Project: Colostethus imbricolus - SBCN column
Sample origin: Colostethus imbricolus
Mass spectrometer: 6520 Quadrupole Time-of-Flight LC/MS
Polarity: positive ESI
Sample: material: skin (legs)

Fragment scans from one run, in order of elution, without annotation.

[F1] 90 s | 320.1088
**short (≤ 15 %)** 101.109,184.013,187.111,228.162,231.124
**medium (15–50 %)** 45.035,71.095,76.025,83.083,145.061,228.097
**tall (> 50 %)** 89.060

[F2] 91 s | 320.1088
**short (≤ 15 %)** 74.084,84.078,131.042,197.141
**medium (15–50 %)** 45.033,71.087,74.057,76.043,84.047
**tall (> 50 %)** 89.060,197.052

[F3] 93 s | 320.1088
**short (≤ 15 %)** 76.026,89.896,195.006
**medium (15–50 %)** 68.048,69.071,71.088,89.060,107.074,111.118,114.047,130.053,142.047
**tall (> 50 %)** 45.036,84.046

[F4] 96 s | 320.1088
**medium (15–50 %)** 45.032,68.051,84.053,88.019,88.039,100.110,130.044,142.051,192.057,226.060
**tall (> 50 %)** 76.020,89.064,113.921,179.049

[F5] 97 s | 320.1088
**short (≤ 15 %)** 96.091,96.135,173.097,191.043
**medium (15–50 %)** 45.035,76.032,142.048,162.008,210.031
**tall (> 50 %)** 42.036,84.045,88.024,96.042,114.058

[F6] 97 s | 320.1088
**medium (15–50 %)** 68.053,71.083,96.045,102.053,131.040,142.046,179.044,197.158,227.201
**tall (> 50 %)** 76.023,84.044,88.025,114.054,116.015

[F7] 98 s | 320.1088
**short (≤ 15 %)** 46.040,88.111,96.049,114.053,116.016,160.085,162.018,174.017
**medium (15–50 %)** 57.072,68.054,76.019,84.050,179.048
**tall (> 50 %)** 88.026

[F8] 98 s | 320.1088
**short (≤ 15 %)** 68.075,69.070,86.090,144.015
**medium (15–50 %)** 45.037,68.053,76.067,86.065,103.042,162.029
**tall (> 50 %)** 76.035,84.045,88.025,114.057

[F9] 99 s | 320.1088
**short (≤ 15 %)** 45.035,85.104
**medium (15–50 %)** 43.057,71.086,76.021,84.044,88.022,142.048,162.031,179.133,191.051,305.170
**tall (> 50 %)** 89.060,114.055

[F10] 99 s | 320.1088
**short (≤ 15 %)** 144.008,162.028,162.952
**medium (15–50 %)** 43.057,68.050,76.041,89.062,164.107
**tall (> 50 %)** 45.036,57.069,84.046,88.025,114.059,191.048

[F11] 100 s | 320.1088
**short (≤ 15 %)** 58.997,135.037,142.057
**medium (15–50 %)** 57.069,63.046,71.088,76.021,84.042,85.105,88.022,89.059,95.082,135.118
**tall (> 50 %)** 114.057

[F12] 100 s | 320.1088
**short (≤ 15 %)** 84.044,144.048,178.065
**medium (15–50 %)** 89.055,96.045,144.013,162.013,179.049,229.156
**tall (> 50 %)** 44.050,45.034,88.021,114.056,142.048

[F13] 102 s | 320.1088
**short (≤ 15 %)** 55.058,147.112,151.102
**medium (15–50 %)** 45.032,57.070,71.086,83.082,84.046,88.025,103.040,114.056,133.057,225.064
**tall (> 50 %)** 162.022

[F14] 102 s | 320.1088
**short (≤ 15 %)** 88.020,90.031,103.043,107.070,133.097
**medium (15–50 %)** 58.079,84.047,89.064,112.085,142.047,187.119,191.047
**tall (> 50 %)** 45.035,114.058

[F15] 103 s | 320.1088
**short (≤ 15 %)** 45.071,84.053,89.107,107.069,152.057,162.030
**medium (15–50 %)** 42.037,72.091,85.100,88.028
**tall (> 50 %)** 45.037,57.071,62.994,89.060

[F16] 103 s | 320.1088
**short (≤ 15 %)** 76.047,85.104,107.083,184.080
**medium (15–50 %)** 43.057,57.069,58.071,89.062,114.054,151.116,162.025,172.118
**tall (> 50 %)** 45.038,71.088

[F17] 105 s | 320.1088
**short (≤ 15 %)** 84.050,146.057,162.016,179.059
**medium (15–50 %)** 55.057,57.075,76.025,88.023,89.058,114.059,142.054,173.135,191.057
**tall (> 50 %)** 45.037

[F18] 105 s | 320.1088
**short (≤ 15 %)** 304.774
**medium (15–50 %)** 67.062,71.085,86.996,88.022,89.062,91.059,107.074,117.064,163.152,179.146
**tall (> 50 %)** 45.037,57.073,116.016

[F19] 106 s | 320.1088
**short (≤ 15 %)** 85.102,96.037,193.123,230.076,267.029,274.218
**medium (15–50 %)** 71.085,76.019,89.054,110.034,114.057,139.043
**tall (> 50 %)** 45.034,57.071

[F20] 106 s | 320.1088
**short (≤ 15 %)** 84.041,85.065,142.050,152.059,177.165,191.036,272.142
**medium (15–50 %)** 71.087,72.086,89.055,130.062,154.070,302.182
**tall (> 50 %)** 45.035

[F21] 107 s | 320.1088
**short (≤ 15 %)** 43.056,271.081,302.171
**medium (15–50 %)** 57.071,71.087,73.066,79.052,85.100,89.063,107.070,142.052,145.097,159.119
**tall (> 50 %)** 45.036

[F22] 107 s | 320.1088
**short (≤ 15 %)** 69.036,258.183
**medium (15–50 %)** 58.074,85.105,95.082,107.070,137.055,146.105,176.039,194.121
**tall (> 50 %)** 45.033,57.071,89.062,96.090

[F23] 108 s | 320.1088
**medium (15–50 %)** 45.035,59.052,93.072,103.041,105.074,107.071,197.192,226.128,228.147,229.201,278.182
**tall (> 50 %)** 43.052,71.086,89.062

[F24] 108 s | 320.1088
**short (≤ 15 %)** 71.089,72.095,85.098,107.069,142.049,142.088,156.079,183.088
**medium (15–50 %)** 57.074,85.066,89.064
**tall (> 50 %)** 45.035

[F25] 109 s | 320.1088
**short (≤ 15 %)** 59.080,107.115,113.135,123.112
**medium (15–50 %)** 57.070,59.057,60.048,83.081,86.100,99.043,107.071,277.243
**tall (> 50 %)** 45.033,89.064

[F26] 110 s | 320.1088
**short (≤ 15 %)** 69.069,95.885,152.058,231.111,304.236
**medium (15–50 %)** 43.024,71.088,137.041,142.050,219.087,256.222
**tall (> 50 %)** 45.036,57.070,89.060

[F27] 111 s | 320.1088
**short (≤ 15 %)** 46.002,83.088,89.060,128.019,222.107,235.926
**medium (15–50 %)** 60.084,138.137,147.118,202.088
**tall (> 50 %)** 45.034,57.069,71.086,72.085

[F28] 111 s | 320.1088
**short (≤ 15 %)** 43.065,159.016,240.178,259.920
**medium (15–50 %)** 60.081,79.053,89.999,114.053,123.120,176.157,240.135,250.177
**tall (> 50 %)** 45.035,57.073

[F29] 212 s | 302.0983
**short (≤ 15 %)** 67.051,69.098,72.087,91.080,91.102,91.128,102.087,170.810,266.207
**medium (15–50 %)** 69.071,91.053,95.083,254.283
**tall (> 50 %)** 284.253

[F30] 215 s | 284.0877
**short (≤ 15 %)** 41.040,85.028,93.122,97.068,107.117,114.087
**medium (15–50 %)** 67.056,69.069,79.057,95.085,107.083,266.201
**tall (> 50 %)** 93.071,105.074

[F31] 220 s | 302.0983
**short (≤ 15 %)** 67.055,71.088,243.123
**medium (15–50 %)** 57.031,81.071,85.064,93.074,109.105,122.107,147.124,189.159,266.239
**tall (> 50 %)** 95.090,284.256

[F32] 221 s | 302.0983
**medium (15–50 %)** 57.072,67.050,68.065,70.070,79.053,93.066,109.103,121.095,187.054
**tall (> 50 %)** 57.035,95.088,161.136,266.250,284.261

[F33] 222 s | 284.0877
**medium (15–50 %)** 43.022,55.052,57.077,69.072,73.031,81.069,105.067,121.100
**tall (> 50 %)** 71.049,79.054,91.052,93.073,95.083,133.100

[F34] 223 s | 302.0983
**short (≤ 15 %)** 60.044,95.088,109.123,133.106,189.161,194.191,252.190,256.836,266.244,267.234
**medium (15–50 %)** 67.054,123.116,155.092
**tall (> 50 %)** 284.264

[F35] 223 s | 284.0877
**medium (15–50 %)** 43.053,44.051,55.055,69.072,73.029,83.087,97.071,107.083,109.105,238.225
**tall (> 50 %)** 67.055,79.055,81.071,95.089

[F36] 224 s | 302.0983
**short (≤ 15 %)** 91.061,98.109,161.129
**medium (15–50 %)** 67.057,79.057,95.082,105.067,109.108,123.116,149.130,212.208,231.219
**tall (> 50 %)** 266.247,284.255

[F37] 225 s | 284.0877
**medium (15–50 %)** 57.036,77.044,84.053,106.074,107.088,109.103,131.082,135.119
**tall (> 50 %)** 55.058,67.054,79.055,81.071,95.090,266.241

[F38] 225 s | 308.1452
**short (≤ 15 %)** 91.058,236.277
**medium (15–50 %)** 236.189
**tall (> 50 %)** 55.058,290.251

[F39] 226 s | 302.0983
**short (≤ 15 %)** 67.077,111.082,149.128,185.152,194.185
**medium (15–50 %)** 67.054,71.062,113.096,210.220,212.196,224.197,238.229
**tall (> 50 %)** 266.252,284.259

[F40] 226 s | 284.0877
**medium (15–50 %)** 57.037,67.056,69.070,82.069,93.073,95.085,101.060,107.089,109.100,121.099,123.120,124.111
**tall (> 50 %)** 55.055,81.072

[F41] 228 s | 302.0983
**short (≤ 15 %)** 57.032,83.050,91.051,109.108,124.114,196.206,200.168,282.252
**medium (15–50 %)** 81.073,95.083,135.115,210.223,266.249
**tall (> 50 %)** 284.261

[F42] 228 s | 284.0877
**medium (15–50 %)** 41.038,56.053,57.037,69.072,70.067,79.056,81.073,84.082,93.070,95.084,107.088,109.101
**tall (> 50 %)** 55.056,67.057

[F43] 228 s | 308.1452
**short (≤ 15 %)** 81.067,85.092,99.117,228.894,233.220
**medium (15–50 %)** 85.066,112.111,122.064,233.144
**tall (> 50 %)** 70.068,84.082,91.053,290.246

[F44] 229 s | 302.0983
**short (≤ 15 %)** 43.020,55.053,95.086,111.120,222.229,285.168,286.312
**medium (15–50 %)** 79.058,80.060,81.072,200.160,267.235
**tall (> 50 %)** 266.246,284.257

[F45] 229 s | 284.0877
**medium (15–50 %)** 43.019,70.067,83.086,109.103,121.101,224.200
**tall (> 50 %)** 55.054,67.055,69.072,79.056,81.072,93.073,95.087,105.070

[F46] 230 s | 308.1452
**short (≤ 15 %)** 41.070,44.069,65.090,82.061,248.776
**medium (15–50 %)** 44.052,65.039,91.051,107.082,110.099
**tall (> 50 %)** 41.039,79.060,112.116,290.253

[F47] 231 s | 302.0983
**short (≤ 15 %)** 67.083,98.103,213.098
**medium (15–50 %)** 69.072,107.090,194.191,249.231,267.093,285.914
**tall (> 50 %)** 67.056,81.067,163.142,266.244,284.264

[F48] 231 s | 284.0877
**medium (15–50 %)** 41.041,43.018,44.051,69.072,77.041,79.057,91.057,97.064,107.087
**tall (> 50 %)** 55.057,67.056,81.072,93.071,95.087

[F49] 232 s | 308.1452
**medium (15–50 %)** 91.057,117.066,137.110,152.148,208.224,290.241
**tall (> 50 %)** 77.038,79.056,85.062,95.088,128.102,190.154,208.155,221.187

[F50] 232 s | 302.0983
**short (≤ 15 %)** 70.066,95.084
**medium (15–50 %)** 57.036,67.056,79.052,81.073,98.097,133.101,182.201,240.233
**tall (> 50 %)** 83.045,210.225,266.248,284.258

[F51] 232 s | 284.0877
**short (≤ 15 %)** 69.030,119.090
**medium (15–50 %)** 43.056,55.055,69.070,79.055,91.055,93.073,107.085,121.100,266.247
**tall (> 50 %)** 67.057,81.070,95.087

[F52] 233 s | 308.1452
**short (≤ 15 %)** 81.103,93.111
**medium (15–50 %)** 110.097,252.290
**tall (> 50 %)** 67.058,81.070,95.091,252.240

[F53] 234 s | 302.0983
**short (≤ 15 %)** 75.043,81.097,107.078,109.099,111.032,111.952,262.241,285.128
**medium (15–50 %)** 81.071,83.086,283.243
**tall (> 50 %)** 284.264

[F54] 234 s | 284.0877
**medium (15–50 %)** 43.019,44.052,55.058,57.037,57.073,79.055,91.053,93.072,105.073,109.103,266.248
**tall (> 50 %)** 67.057,81.071,95.088

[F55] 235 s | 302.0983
**short (≤ 15 %)** 244.165,284.252
**medium (15–50 %)** 81.103,135.124,200.153,266.253,285.022
**tall (> 50 %)** 81.073,82.071,95.088

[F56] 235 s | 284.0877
**medium (15–50 %)** 43.019,55.056,57.034,69.072,109.101,119.086,125.096,266.256
**tall (> 50 %)** 67.055,79.056,81.074,91.057,93.071,95.088

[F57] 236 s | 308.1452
**short (≤ 15 %)** 240.859,254.204
**medium (15–50 %)** 131.127,212.033,252.225,255.825
**tall (> 50 %)** 77.046,93.069,107.088,131.087

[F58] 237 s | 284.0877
**medium (15–50 %)** 41.042,53.037,69.072,71.051,93.068,114.095,119.086,123.112,266.248
**tall (> 50 %)** 55.056,67.057,70.068,81.070,95.089

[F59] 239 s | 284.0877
**medium (15–50 %)** 43.020,57.037,69.071,70.066,95.089,114.091,124.111,174.118,192.186,222.209
**tall (> 50 %)** 55.057,67.057,93.071,109.101

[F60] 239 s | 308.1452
**short (≤ 15 %)** 55.056,96.871,212.221,290.238,290.276
**medium (15–50 %)** 69.076,93.063,105.072,145.061,145.100
**tall (> 50 %)** 70.066,81.070,95.086,212.133

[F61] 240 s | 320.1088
**short (≤ 15 %)** 91.118,128.029,139.961,228.194,246.297,274.139
**medium (15–50 %)** 72.087
**tall (> 50 %)** 91.055

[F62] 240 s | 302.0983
**medium (15–50 %)** 178.886,181.106,284.271,292.173
**tall (> 50 %)** 99.042,161.135,266.249

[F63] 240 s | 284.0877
**medium (15–50 %)** 56.022,58.997,67.057,97.068
**tall (> 50 %)** 43.020,43.054,55.019,55.053,71.082,79.060,81.068,91.054,93.075,98.095

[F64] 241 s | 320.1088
**short (≤ 15 %)** 62.079,193.882,289.875
**medium (15–50 %)** 83.082,92.961,192.021
**tall (> 50 %)** 58.069,91.056,224.133,228.189

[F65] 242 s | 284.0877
**medium (15–50 %)** 67.049,96.078,105.069,114.096,180.178
**tall (> 50 %)** 41.042,57.041,60.085,77.106,81.070,98.099,121.099,163.148,266.245

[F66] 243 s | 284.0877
**medium (15–50 %)** 60.083,69.071,81.070,98.096,138.129,248.244
**tall (> 50 %)** 43.021,43.056,67.060,79.055,95.088,109.104,110.100,114.091

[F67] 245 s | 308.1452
**short (≤ 15 %)** 58.063,122.065,144.100,248.207
**medium (15–50 %)** 95.047
**tall (> 50 %)** 160.116

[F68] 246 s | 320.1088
**short (≤ 15 %)** 142.990,147.048,247.161,311.921
**medium (15–50 %)** 59.071,152.139,227.222,228.235
**tall (> 50 %)** 58.068,91.056,228.206

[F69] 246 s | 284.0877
**short (≤ 15 %)** 43.056,95.114
**medium (15–50 %)** 45.033,79.054,84.085,85.071,93.074,95.089,98.070,110.094,114.088
**tall (> 50 %)** 67.057,69.035,69.068

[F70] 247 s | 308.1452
**short (≤ 15 %)** 85.028,91.052,121.054,122.143,144.151,293.136
**medium (15–50 %)** 93.037,108.038,136.075,172.102,187.133
**tall (> 50 %)** 122.060,144.089,160.108

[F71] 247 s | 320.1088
**short (≤ 15 %)** 45.997,59.069,120.062,259.892,272.966,285.293,309.348
**medium (15–50 %)** 58.061,228.226
**tall (> 50 %)** 91.059

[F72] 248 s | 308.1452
**short (≤ 15 %)** 77.041,122.141,123.066,136.072,160.194,162.128,244.142,249.097
**medium (15–50 %)** 67.052,145.093,158.098,159.108
**tall (> 50 %)** 122.062,160.116

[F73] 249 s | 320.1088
**short (≤ 15 %)** 43.059,65.079,107.095,230.846
**medium (15–50 %)** 58.068,65.036,107.068,122.922,228.231
**tall (> 50 %)** 91.054

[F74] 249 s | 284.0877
**medium (15–50 %)** 73.029,93.075,119.086,182.149,192.164,209.163,222.211,224.204,248.221
**tall (> 50 %)** 43.055,67.057,70.068,81.072,114.094

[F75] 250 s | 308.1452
**short (≤ 15 %)** 65.037,94.070,94.094,122.164,136.086,145.087,145.113,160.190,264.196
**medium (15–50 %)** 159.105,171.104
**tall (> 50 %)** 122.064,160.112

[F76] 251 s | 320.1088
**short (≤ 15 %)** 91.104,134.126,206.032,213.786
**medium (15–50 %)** 134.084,228.237
**tall (> 50 %)** 91.056

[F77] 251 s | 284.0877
**short (≤ 15 %)** 95.081,186.124
**medium (15–50 %)** 43.053,57.073,69.072,79.059,81.072,83.087,86.098,98.104,107.089,224.208
**tall (> 50 %)** 55.057,67.057

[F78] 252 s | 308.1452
**short (≤ 15 %)** 94.043,111.025,122.164,123.076,132.038,290.177
**medium (15–50 %)** 122.061
**tall (> 50 %)** 160.113

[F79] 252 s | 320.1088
**short (≤ 15 %)** 107.128,146.953,168.040,228.278
**medium (15–50 %)** 185.133,226.220,228.240
**tall (> 50 %)** 91.057,107.053

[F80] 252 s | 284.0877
**medium (15–50 %)** 41.039,56.059,58.065,70.075,80.060,81.069,82.079,99.083,107.091,114.091,224.201
**tall (> 50 %)** 55.057,67.055,69.071

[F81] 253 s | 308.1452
**short (≤ 15 %)** 122.152,136.072,145.092,158.097,168.142,172.114,234.120
**medium (15–50 %)** 55.020,129.055,276.184,293.162
**tall (> 50 %)** 122.062,160.115

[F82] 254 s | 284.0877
**medium (15–50 %)** 43.058,56.057,59.052,68.063,69.072,79.054,83.086,95.082,107.086,224.208
**tall (> 50 %)** 55.058,67.055,81.071,225.207

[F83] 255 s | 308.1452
**short (≤ 15 %)** 63.066,162.149,172.097,179.233,234.133
**medium (15–50 %)** 63.028,122.059,123.064,134.056,134.098,171.085,179.168
**tall (> 50 %)** 145.088,160.112

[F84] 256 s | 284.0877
**short (≤ 15 %)** 70.074
**medium (15–50 %)** 41.041,67.056,68.058,69.073,79.059,81.071,83.086,85.067,93.073,107.092,224.201,225.204
**tall (> 50 %)** 55.056

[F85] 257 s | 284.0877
**medium (15–50 %)** 58.067,68.060,69.072,70.074,79.056,81.072,95.085,97.102,107.086,224.205,225.206
**tall (> 50 %)** 55.056,67.055,83.087

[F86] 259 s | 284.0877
**short (≤ 15 %)** 56.058,57.072
**medium (15–50 %)** 41.039,58.069,81.072,84.091,85.067,93.070,224.202,225.208
**tall (> 50 %)** 55.056,67.057,69.071,83.088

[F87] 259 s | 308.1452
**short (≤ 15 %)** 55.063,109.046,144.078,272.148
**medium (15–50 %)** 57.035,179.167,234.189,262.211,308.145
**tall (> 50 %)** 278.259

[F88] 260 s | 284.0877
**medium (15–50 %)** 41.040,56.062,57.071,58.067,67.056,81.073,83.088,93.073,99.081,149.133,224.199,225.206
**tall (> 50 %)** 55.056,69.072

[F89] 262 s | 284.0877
**medium (15–50 %)** 41.040,58.064,67.055,69.071,82.074,83.086,84.090,93.072,107.086,149.134,224.199,225.213
**tall (> 50 %)** 55.057,81.074

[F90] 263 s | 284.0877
**medium (15–50 %)** 58.069,59.069,69.075,77.040,83.086,84.091,93.072,95.085,107.088,225.199
**tall (> 50 %)** 55.055,67.054,81.071,224.204

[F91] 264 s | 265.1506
**medium (15–50 %)** 112.057,145.097
**tall (> 50 %)** 93.073,237.211,248.240
